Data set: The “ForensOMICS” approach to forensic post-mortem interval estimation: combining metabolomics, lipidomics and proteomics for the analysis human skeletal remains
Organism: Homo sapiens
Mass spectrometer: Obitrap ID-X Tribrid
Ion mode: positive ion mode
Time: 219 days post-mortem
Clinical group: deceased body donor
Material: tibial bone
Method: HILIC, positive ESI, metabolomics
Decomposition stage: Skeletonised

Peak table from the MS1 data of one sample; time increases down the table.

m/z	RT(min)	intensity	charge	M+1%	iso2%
582.5915	1.16	3.5e4	-	-	-
518.3154	1.16	3.0e4	-	-	-
600.3810	1.16	2.9e4	-	-	-
717.5204	1.17	4.1e4	2	66	-
504.3367	1.17	3.0e4	-	-	-
364.3414	1.18	3.1e4	-	-	-
607.4562	1.20	5.2e4	-	-	-
611.7200	1.20	3.8e4	-	-	-
627.1003	1.20	3.2e4	-	-	-
227.1270	1.22	3.9e4	-	-	-
378.3574	1.24	4.0e4	-	-	-
489.8148	1.24	2.8e4	-	-	-
844.5841	1.24	2.8e4	-	-	-
879.6097	1.27	8.1e4	-	-	-
820.5076	1.27	3.9e4	-	-	-
600.4665	1.27	3.9e4	-	-	-
467.8017	1.27	3.8e4	-	-	-
640.7368	1.27	3.7e4	-	-	-
642.1103	1.27	3.3e4	-	-	-
305.1560	1.27	3.1e4	-	-	-
784.4876	1.28	2.9e4	-	-	-
760.4611	1.29	3.3e4	-	-	-
138.0657	1.30	3.4e4	-	-	-
528.9057	1.30	2.7e4	-	-	-
598.4182	1.31	4.2e4	-	-	-
757.0334	1.31	4.1e4	-	-	-
754.4726	1.31	3.7e4	-	-	-
672.4085	1.31	3.5e4	-	-	-
284.1775	1.31	3.1e4	-	-	-
888.1086	1.31	2.9e4	-	-	-
627.4346	1.31	2.7e4	-	-	-
118.0858	1.35	1.1e5	-	-	-
284.2059	1.35	8.0e4	-	-	-
651.4822	1.35	6.3e4	2	61	-
732.4585	1.35	6.1e4	-	-	-
240.1797	1.35	5.6e4	-	-	-
798.4988	1.35	5.5e4	-	-	-
655.4123	1.35	4.8e4	-	-	-
466.4090	1.35	4.7e4	-	-	-
945.6486	1.35	4.7e4	-	-	-
